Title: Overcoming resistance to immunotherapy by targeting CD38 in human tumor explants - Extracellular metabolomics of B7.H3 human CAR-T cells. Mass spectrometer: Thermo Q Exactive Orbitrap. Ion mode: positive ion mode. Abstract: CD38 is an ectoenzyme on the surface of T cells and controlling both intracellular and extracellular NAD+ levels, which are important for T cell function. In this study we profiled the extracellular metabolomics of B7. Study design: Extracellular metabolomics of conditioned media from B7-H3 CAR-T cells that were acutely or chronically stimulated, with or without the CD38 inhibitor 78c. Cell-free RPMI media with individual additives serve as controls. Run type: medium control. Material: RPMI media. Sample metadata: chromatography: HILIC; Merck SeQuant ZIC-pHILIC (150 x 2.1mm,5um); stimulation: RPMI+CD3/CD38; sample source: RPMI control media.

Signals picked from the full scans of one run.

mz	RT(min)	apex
209.104	9.59	2.9e5
285.069	9.59	2.8e5
89.071	9.59	2.6e5
181.097	9.59	2.6e5
148.097	9.61	9.0e5
204.111	9.61	5.9e5
289.079	9.61	5.6e5
115.075	9.61	4.5e5
326.108	9.61	4.4e5
951.044	9.61	4.0e5
197.092	9.61	3.2e5
229.082	9.61	3.2e5
342.103	9.61	3.0e5
120.045	9.63	1.9e6
256.093	9.63	6.0e5
274.103	9.63	3.6e5
912.933	9.63	3.4e5
912.735	9.63	2.9e5
227.125	9.63	2.7e5
156.066	9.63	2.6e5
299.135	9.65	9.9e5
136.076	9.65	3.7e5
391.174	9.65	3.1e5
127.039	9.65	3.1e5
879.356	9.65	2.9e5
180.087	9.67	2.5e6
268.093	9.67	8.6e5
156.070	9.67	6.3e5
317.146	9.67	5.1e5
119.090	9.67	4.2e5
305.098	9.67	3.8e5
302.098	9.67	3.2e5
445.193	9.69	3.5e5
157.074	9.71	1.0e6
219.098	9.71	6.6e5
247.165	9.71	5.7e5
178.071	9.71	5.4e5
186.088	9.71	3.9e5
175.119	9.73	2.2e6
365.106	9.73	1.9e6
234.077	9.73	1.3e6
150.014	9.73	8.6e5
311.095	9.73	7.0e5
150.058	9.73	6.9e5
180.062	9.73	5.0e5
343.190	9.73	4.3e5
164.085	9.73	4.0e5
318.130	9.73	3.4e5
154.098	9.73	2.9e5
111.068	9.73	2.7e5
305.146	9.75	2.9e6
150.076	9.75	1.4e6
384.115	9.75	1.1e6
315.154	9.75	1.0e6
205.118	9.75	8.4e5
855.750	9.75	7.7e5
79.043	9.75	5.1e5
381.079	9.75	4.6e5
233.062	9.75	4.2e5
250.051	9.75	4.2e5
188.092	9.75	3.5e5
117.066	9.75	3.3e5
213.094	9.75	3.0e5
92.046	9.75	2.8e5
169.046	9.75	2.8e5
142.086	9.75	2.7e5
194.085	9.77	1.2e6
216.063	9.77	7.3e5
235.129	9.77	5.8e5
273.065	9.77	5.4e5
184.027	9.77	5.1e5
252.108	9.77	4.6e5
180.077	9.77	2.9e5
320.145	9.77	2.8e5
125.071	9.79	1.1e6
224.067	9.79	9.4e5
194.118	9.79	6.9e5
275.072	9.79	4.9e5
212.085	9.79	3.6e5
141.051	9.79	3.6e5
173.137	9.79	2.9e5
912.597	9.81	5.9e5
248.137	9.81	2.9e5
245.124	9.83	3.4e5
152.082	9.83	3.2e5
164.092	9.84	1.8e6
243.074	9.84	8.3e5
107.065	9.84	6.7e5
215.114	9.84	6.6e5
300.130	9.84	6.5e5
200.056	9.84	3.9e5
187.144	9.84	3.7e5
192.024	9.86	1.6e6
292.142	9.86	1.6e6
149.058	9.86	1.5e6
317.083	9.86	1.1e6
130.045	9.86	9.0e5
170.043	9.86	7.1e5
89.055	9.86	6.5e5
85.028	9.86	6.3e5
339.065	9.86	6.1e5
302.135	9.86	4.5e5
159.082	9.86	4.4e5
177.090	9.86	2.9e5
80.050	9.86	2.7e5
160.074	9.88	6.7e5
130.098	9.88	6.2e5
141.066	9.88	5.7e5
226.038	9.88	4.9e5
302.123	9.88	2.9e5
177.101	9.90	1.1e6
131.034	9.90	1.0e6
148.069	9.90	9.9e5
200.103	9.90	9.4e5
299.037	9.90	7.9e5
269.026	9.90	7.6e5
168.138	9.90	6.6e5
153.071	9.90	6.4e5
262.051	9.90	4.2e5
115.095	9.90	4.0e5
211.057	9.90	3.6e5
172.061	9.90	2.7e5
214.059	9.92	1.7e6
114.055	9.92	1.4e6
70.065	9.92	1.1e6
133.097	9.92	6.2e5
148.070	9.92	5.0e5
158.093	9.92	4.6e5
950.824	9.92	4.0e5
361.059	9.92	3.4e5
142.050	9.92	3.3e5
245.113	9.92	3.0e5
845.437	9.92	2.9e5
252.083	9.92	2.6e5
319.161	9.94	2.5e6
115.087	9.94	2.0e6
148.110	9.94	6.2e5
212.005	9.94	4.8e5
141.114	9.94	3.9e5
176.097	9.94	3.9e5
241.130	9.96	2.2e6
259.140	9.96	2.1e6
125.038	9.96	4.7e5
407.189	9.96	4.3e5
173.104	9.96	2.9e5
271.140	9.98	1.4e6
185.104	9.98	1.0e6
332.193	9.98	8.7e5
356.155	9.98	8.3e5
321.140	9.98	7.5e5
249.145	9.98	5.9e5
303.067	9.98	3.0e5
285.119	10.00	1.3e6
912.664	10.00	3.1e5
178.009	10.02	1.3e6
218.114	10.02	6.3e5
245.077	10.02	5.6e5
219.134	10.02	4.6e5
311.034	10.02	3.6e5
294.985	10.02	3.2e5
238.092	10.04	2.0e6
273.003	10.04	1.5e6
289.052	10.04	7.8e5
98.060	10.04	3.7e5
74.024	10.06	2.1e6
177.062	10.06	2.0e6
202.071	10.06	1.1e6
197.041	10.06	5.1e5
252.134	10.06	3.7e5
280.102	10.06	3.5e5
83.022	10.06	2.7e5
215.018	10.08	1.3e6
260.074	10.08	7.8e5
157.061	10.08	7.3e5
273.108	10.08	5.0e5
92.047	10.08	4.4e5
258.110	10.08	4.3e5
303.130	10.08	3.4e5
272.088	10.08	2.8e5
327.076	10.08	2.8e5
235.129	10.09	5.0e5
218.150	10.09	2.8e5
343.060	10.09	2.7e5
166.062	10.11	1.1e6
166.080	10.11	6.3e5
156.070	10.11	2.9e5
172.097	10.11	2.9e5
321.093	10.11	2.8e5
321.078	10.11	2.7e5
193.009	10.11	2.6e5
191.139	10.13	3.7e5
123.040	10.15	2.7e6
292.027	10.15	5.8e5
273.119	10.17	2.5e6
146.081	10.17	2.5e6
210.035	10.17	1.0e6
287.110	10.17	7.5e5
158.154	10.17	6.9e5
232.129	10.17	4.2e5
855.814	10.17	3.6e5
375.086	10.17	3.4e5
314.009	10.17	3.1e5
370.004	10.17	2.9e5
309.092	10.17	2.7e5
271.104	10.17	2.7e5
335.156	10.19	1.3e6
148.072	10.19	6.3e5
273.130	10.19	5.9e5
301.053	10.19	3.7e5
82.014	10.19	2.9e5
172.072	10.21	1.6e6
155.107	10.21	4.0e5
299.135	10.21	3.4e5
855.688	10.21	3.4e5
353.104	10.23	3.0e5
332.095	10.23	2.8e5
276.136	10.23	2.6e5
292.103	10.25	2.8e6
188.053	10.25	2.2e6
311.117	10.25	1.1e6
348.022	10.25	4.3e5
274.092	10.25	2.7e5
366.109	10.25	2.7e5
275.135	10.27	2.4e6
166.064	10.27	2.0e6
298.101	10.27	1.6e6
314.075	10.27	7.2e5
361.102	10.27	7.1e5
190.082	10.27	6.4e5
166.128	10.27	5.9e5
166.013	10.27	5.1e5
249.145	10.27	3.9e5
381.079	10.27	3.7e5
270.045	10.29	3.1e6
263.135	10.29	2.2e6
269.048	10.29	8.0e5
383.085	10.29	6.8e5
339.121	10.29	6.7e5
290.123	10.29	4.1e5
343.161	10.29	3.5e5
303.178	10.29	2.8e5
83.060	10.31	3.0e6
88.076	10.31	1.5e6
74.097	10.31	1.2e6
175.083	10.31	1.2e6
152.047	10.31	7.8e5
192.068	10.31	7.8e5
124.041	10.31	4.1e5
72.044	10.31	3.9e5
90.091	10.31	2.8e5
103.039	10.31	2.7e5
122.081	10.31	2.6e5
164.067	10.33	1.1e6
380.095	10.33	6.3e5
244.048	10.33	6.1e5
294.130	10.33	5.3e5
247.129	10.33	5.3e5
109.101	10.33	4.9e5
320.035	10.33	4.9e5
279.155	10.33	3.8e5
206.114	10.33	2.9e5
351.151	10.33	2.9e5
360.150	10.34	1.3e6
167.068	10.34	1.1e6
910.265	10.36	3.5e5
166.087	10.36	3.3e5
790.526	10.36	3.0e5
130.159	10.38	2.0e6
262.038	10.38	1.5e6
236.998	10.38	3.0e5
855.500	10.38	2.7e5
172.133	10.40	2.4e6
76.076	10.40	1.1e6
305.146	10.40	8.9e5
316.125	10.40	5.4e5
174.998	10.40	4.2e5
303.082	10.42	5.4e5
284.197	10.42	3.5e5
298.053	10.44	2.7e6
191.067	10.44	1.0e6
170.056	10.44	5.4e5
146.980	10.44	4.6e5
188.067	10.44	4.6e5
271.115	10.44	2.8e5
190.108	10.46	1.3e6
324.129	10.46	1.3e6
170.081	10.46	7.7e5
255.009	10.46	6.7e5
236.077	10.46	5.3e5
182.082	10.46	4.6e5
294.155	10.46	3.8e5
263.087	10.46	3.7e5
241.155	10.46	3.0e5
433.040	10.46	2.6e5
291.119	10.48	2.5e6
210.061	10.48	2.4e6
133.061	10.48	2.2e6
300.645	10.48	2.0e6
282.118	10.48	1.7e6
428.084	10.48	1.6e6
295.114	10.48	1.6e6
446.095	10.48	1.5e6
318.130	10.48	1.3e6
250.092	10.48	1.1e6
268.103	10.48	9.5e5
277.103	10.48	9.1e5
258.110	10.48	8.5e5
259.092	10.48	6.2e5
174.040	10.48	5.0e5
173.092	10.48	4.4e5
130.045	10.48	3.8e5
234.097	10.48	3.8e5
116.034	10.48	2.8e5
317.146	10.50	1.5e6
254.087	10.50	6.9e5
289.151	10.50	5.4e5
332.045	10.50	3.9e5
303.130	10.50	2.9e5
460.158	10.50	2.8e5
215.114	10.52	1.7e6
192.050	10.52	1.5e6
233.027	10.52	8.9e5
235.057	10.52	5.4e5
307.161	10.52	4.7e5
257.077	10.52	3.5e5
142.123	10.52	3.1e5
309.165	10.52	3.0e5
292.114	10.52	2.7e5
278.087	10.54	3.1e6
231.098	10.54	1.6e6
120.011	10.54	1.4e6
284.995	10.54	8.6e5
206.066	10.54	5.9e5
212.056	10.54	4.9e5
228.062	10.54	4.6e5
155.082	10.54	4.1e5
170.118	10.54	3.4e5
261.120	10.54	2.7e5
278.987	10.56	2.8e6
232.140	10.56	7.6e5
153.999	10.56	6.1e5
335.037	10.56	2.8e5
151.984	10.58	2.4e6
120.011	10.58	1.9e6
74.024	10.58	1.0e6
371.058	10.58	6.1e5
525.021	10.58	4.3e5
248.042	10.58	4.3e5
503.024	10.58	3.5e5
280.984	10.58	3.1e5
244.025	10.58	2.9e5
226.180	10.58	2.7e5
338.176	10.59	1.3e6
285.021	10.59	9.3e5
195.026	10.59	9.3e5
177.999	10.59	7.6e5
481.055	10.59	7.6e5
304.027	10.59	6.7e5
245.023	10.59	6.3e5
224.004	10.59	4.5e5
196.010	10.59	4.2e5
805.532	10.59	3.8e5
271.027	10.59	3.2e5
242.284	10.59	3.2e5
172.061	10.59	3.0e5
319.161	10.61	1.5e6
122.027	10.61	1.3e6
318.202	10.61	1.3e6
257.125	10.61	5.8e5
166.098	10.61	4.3e5
152.991	10.61	2.9e5
293.098	10.63	1.3e6
912.800	10.63	3.9e5
230.077	10.63	3.3e5
164.056	10.65	3.7e5
262.103	10.67	8.3e5
244.045	10.67	4.3e5
291.082	10.67	3.4e5
276.071	10.67	3.0e5
200.056	10.67	2.6e5
656.885	10.69	1.1e6
678.866	10.69	3.0e5
203.007	10.71	8.8e5
256.928	10.73	1.2e6
357.934	10.73	1.0e6
112.039	10.73	9.3e5
276.155	10.73	5.5e5
300.984	10.73	4.6e5
201.051	10.73	4.0e5
232.082	10.73	3.2e5
242.066	10.73	2.6e5
336.894	10.75	2.5e6
414.885	10.75	1.8e6
400.901	10.75	1.4e6
98.984	10.75	1.3e6
433.887	10.75	1.1e6
144.982	10.75	9.6e5
140.011	10.75	5.0e5
148.043	10.75	4.1e5
399.904	10.75	3.4e5
